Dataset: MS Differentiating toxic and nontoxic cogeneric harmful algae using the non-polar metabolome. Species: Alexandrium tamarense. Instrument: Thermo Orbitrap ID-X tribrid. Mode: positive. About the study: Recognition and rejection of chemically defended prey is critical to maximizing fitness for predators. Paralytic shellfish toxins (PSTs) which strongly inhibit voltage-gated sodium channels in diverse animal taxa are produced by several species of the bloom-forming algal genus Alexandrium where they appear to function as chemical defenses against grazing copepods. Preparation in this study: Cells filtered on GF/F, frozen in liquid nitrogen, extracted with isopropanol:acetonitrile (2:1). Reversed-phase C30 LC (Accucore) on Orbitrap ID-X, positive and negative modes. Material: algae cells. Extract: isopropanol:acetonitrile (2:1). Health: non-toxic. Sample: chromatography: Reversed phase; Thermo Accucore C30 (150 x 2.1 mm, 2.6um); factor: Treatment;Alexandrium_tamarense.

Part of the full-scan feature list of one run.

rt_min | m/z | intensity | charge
3.93 | 937.569 | 4.4e5 | 1
3.93 | 832.606 | 3.6e5 | -
3.94 | 726.588 | 1.2e6 | 1
3.94 | 1579.067 | 9.4e5 | 1
3.94 | 790.560 | 8.6e5 | 1
3.94 | 618.476 | 8.4e5 | 1
3.94 | 705.520 | 6.3e5 | -
3.94 | 676.492 | 3.3e5 | -
3.95 | 858.645 | 1.4e6 | 1
3.95 | 924.692 | 7.0e5 | 1
3.95 | 1626.127 | 3.4e5 | -
3.96 | 1651.111 | 1.6e6 | 1
3.96 | 904.651 | 5.0e5 | -
3.96 | 773.518 | 4.3e5 | -
3.96 | 918.667 | 3.6e5 | -
3.96 | 844.593 | 3.5e5 | 1
3.96 | 1010.677 | 3.3e5 | 1
3.96 | 862.604 | 2.0e6 | 1
3.96 | 772.573 | 1.5e6 | 1
3.96 | 987.602 | 1.3e6 | 1
3.96 | 872.603 | 8.9e5 | 1
3.96 | 802.583 | 8.1e5 | 1
3.96 | 1656.066 | 6.2e5 | 1
3.96 | 1096.699 | 3.4e5 | 1
3.96 | 730.583 | 3.2e5 | -
3.96 | 644.492 | 3.1e5 | 1
3.97 | 471.404 | 2.0e6 | 1
3.97 | 488.431 | 1.6e6 | 1
3.97 | 953.563 | 6.0e5 | 1
3.97 | 493.386 | 4.3e5 | 1
3.97 | 1085.922 | 3.2e5 | -
3.98 | 516.462 | 2.7e6 | 1
3.98 | 558.509 | 6.5e5 | 1
3.98 | 861.510 | 6.3e5 | 1
3.98 | 985.655 | 4.3e5 | -
3.98 | 734.557 | 3.8e5 | 1
3.98 | 564.619 | 3.5e5 | -
3.99 | 895.844 | 8.1e5 | 1
3.99 | 562.504 | 7.5e5 | 1
3.99 | 774.549 | 5.2e5 | 1
3.99 | 1241.985 | 3.4e5 | 1
4.00 | 522.597 | 1.0e6 | 1
4.00 | 794.578 | 6.3e5 | 1
4.00 | 682.541 | 4.8e5 | -
4.00 | 483.500 | 3.8e5 | 1
4.01 | 860.588 | 2.0e6 | 1
4.01 | 469.484 | 1.6e6 | 1
4.01 | 498.536 | 1.5e6 | 1
4.01 | 815.724 | 1.4e6 | 1
4.01 | 936.991 | 1.3e6 | 1
4.01 | 1365.966 | 1.1e6 | 1
4.01 | 919.558 | 7.1e5 | 1
4.01 | 1454.075 | 5.8e5 | 1
4.01 | 951.006 | 4.4e5 | 1
4.01 | 1453.072 | 3.6e5 | -
4.01 | 540.583 | 3.5e5 | 1
4.01 | 660.468 | 3.3e5 | -
4.02 | 447.428 | 2.1e6 | 1
4.02 | 1007.873 | 1.3e6 | 1
4.02 | 871.868 | 1.1e6 | 1
4.02 | 985.891 | 6.7e5 | 1
4.02 | 1640.143 | 6.0e5 | 1
4.02 | 808.570 | 4.6e5 | 1
4.02 | 1057.888 | 4.0e5 | 1
4.02 | 173.449 | 4.0e5 | -
4.03 | 842.650 | 9.7e5 | 1
4.03 | 561.451 | 7.6e5 | 1
4.03 | 1028.632 | 4.3e5 | 1
4.03 | 951.584 | 4.2e5 | -
4.03 | 543.441 | 4.0e5 | 1
4.04 | 633.449 | 1.3e6 | 1
4.04 | 754.583 | 1.0e6 | 1
4.04 | 822.586 | 9.2e5 | -
4.04 | 659.465 | 7.5e5 | -
4.04 | 1143.877 | 7.2e5 | 1
4.04 | 656.525 | 6.4e5 | 1
4.04 | 649.519 | 3.9e5 | -
4.04 | 702.507 | 3.7e5 | -
4.04 | 776.565 | 3.4e5 | 1
4.05 | 845.586 | 1.3e6 | 1
4.05 | 606.509 | 7.2e5 | 1
4.05 | 1646.201 | 5.8e5 | 1
4.05 | 998.289 | 3.4e5 | -
4.06 | 749.518 | 3.0e6 | 1
4.06 | 772.594 | 4.6e5 | 1
4.06 | 808.651 | 4.1e5 | 1
4.06 | 999.289 | 3.6e5 | 1
4.07 | 913.586 | 2.6e6 | 1
4.07 | 675.534 | 2.4e6 | 1
4.07 | 658.508 | 2.1e6 | 1
4.07 | 852.635 | 1.1e6 | 1
4.07 | 867.568 | 4.2e5 | 1
4.07 | 1194.818 | 1.5e6 | 1
4.07 | 760.557 | 9.3e5 | 1
4.07 | 1222.849 | 6.9e5 | 1
4.07 | 937.569 | 3.2e5 | 1
4.08 | 752.604 | 1.1e6 | 1
4.08 | 907.522 | 3.1e5 | 1
4.10 | 604.494 | 6.9e5 | 1
4.10 | 817.511 | 4.9e5 | 1
4.10 | 607.927 | 3.1e5 | 2
4.11 | 708.512 | 8.2e5 | 1
4.11 | 694.496 | 7.8e5 | 1
4.11 | 652.449 | 3.2e5 | 1
4.12 | 701.550 | 1.5e6 | 1
4.12 | 451.462 | 9.2e5 | 1
4.12 | 684.523 | 8.8e5 | 1
4.12 | 687.498 | 5.9e5 | 1
4.12 | 538.567 | 4.9e5 | 1
4.12 | 437.345 | 4.4e5 | -
4.13 | 731.536 | 6.7e5 | 1
4.13 | 1395.971 | 4.4e5 | 1
4.14 | 680.525 | 2.4e6 | 1
4.14 | 725.454 | 5.2e5 | 1
4.15 | 780.562 | 1.5e6 | 1
4.15 | 794.578 | 7.4e5 | -
4.15 | 716.525 | 3.4e5 | 1
4.16 | 838.571 | 7.0e5 | 1
4.16 | 949.568 | 6.6e5 | 1
4.17 | 814.619 | 3.1e6 | 1
4.17 | 778.547 | 8.1e5 | 1
4.17 | 636.468 | 5.9e5 | 1
4.17 | 659.544 | 3.6e5 | 1
4.17 | 978.668 | 3.4e5 | 1
4.17 | 936.621 | 3.1e5 | 1
4.18 | 800.528 | 1.4e6 | 1
4.18 | 891.563 | 4.8e5 | 1
4.18 | 764.523 | 4.1e5 | 1
4.19 | 790.538 | 2.5e6 | 1
4.19 | 602.514 | 4.3e5 | 1
4.19 | 413.266 | 4.8e5 | -
4.19 | 930.645 | 4.0e5 | 1
4.19 | 958.676 | 3.8e5 | 1
4.20 | 425.447 | 2.9e6 | 1
4.20 | 512.551 | 1.4e6 | 1
4.20 | 526.567 | 9.6e5 | 1
4.20 | 628.494 | 8.0e5 | 1
4.20 | 602.478 | 5.2e5 | 1
4.20 | 633.449 | 4.3e5 | 1
4.20 | 1000.723 | 4.0e5 | 1
4.21 | 826.619 | 1.8e6 | 1
4.21 | 788.565 | 1.0e6 | 1
4.21 | 817.569 | 3.8e5 | 1
4.22 | 764.544 | 1.3e6 | 1
4.22 | 748.572 | 3.6e5 | -
4.23 | 635.465 | 1.4e6 | -
4.25 | 786.624 | 1.6e6 | 1
4.25 | 658.541 | 8.4e5 | -
4.25 | 451.462 | 3.8e5 | -
4.25 | 1297.955 | 3.3e5 | 1
4.26 | 632.525 | 5.2e5 | -
4.27 | 609.449 | 1.0e6 | 1
4.27 | 518.478 | 8.6e5 | 1
4.27 | 802.619 | 8.1e5 | 1
4.28 | 663.499 | 1.5e6 | 1
4.28 | 701.454 | 1.2e6 | 1
4.28 | 335.258 | 8.8e5 | 1
4.28 | 405.213 | 7.5e5 | -
4.28 | 1271.940 | 6.0e5 | 1
4.28 | 645.488 | 6.0e5 | 1
4.28 | 753.468 | 4.9e5 | 1
4.28 | 591.498 | 3.9e5 | 1
4.28 | 764.619 | 3.7e5 | -
4.28 | 920.561 | 3.7e5 | -
4.28 | 924.692 | 3.2e5 | 1
4.28 | 765.623 | 3.1e5 | -
4.29 | 1347.971 | 2.2e6 | 1
4.29 | 707.536 | 1.6e6 | 1
4.29 | 798.609 | 1.6e6 | 1
4.29 | 1438.024 | 5.5e5 | 1
4.29 | 750.603 | 4.8e5 | 1
4.29 | 651.567 | 4.1e5 | 1
4.30 | 690.507 | 1.1e6 | 1
4.30 | 970.682 | 5.5e5 | 1
4.30 | 810.573 | 9.2e5 | 1
4.30 | 827.599 | 6.4e5 | 1
4.30 | 768.635 | 5.6e5 | 1
4.31 | 436.342 | 1.4e6 | -
4.31 | 794.651 | 3.4e5 | 1
4.33 | 716.523 | 1.5e6 | 1
4.33 | 694.505 | 6.0e5 | -
4.33 | 716.487 | 3.9e5 | 1
4.34 | 668.619 | 1.2e6 | 1
4.36 | 828.635 | 2.3e6 | 1
4.36 | 416.373 | 5.9e5 | -
4.37 | 478.389 | 1.4e6 | -
4.37 | 492.405 | 6.5e5 | -
4.37 | 837.552 | 6.1e5 | 1
4.37 | 778.619 | 3.8e5 | 1
4.37 | 720.599 | 3.1e5 | -
4.38 | 677.583 | 6.6e5 | 1
4.39 | 757.552 | 3.0e6 | 1
4.39 | 713.514 | 2.2e6 | 1
4.39 | 1448.003 | 2.2e6 | 1
4.39 | 800.619 | 8.0e5 | 1
4.39 | 718.541 | 6.8e5 | 1
4.39 | 773.591 | 3.5e5 | -
4.39 | 787.607 | 3.4e5 | -
4.39 | 173.448 | 3.3e5 | -
4.39 | 439.462 | 3.2e5 | 1
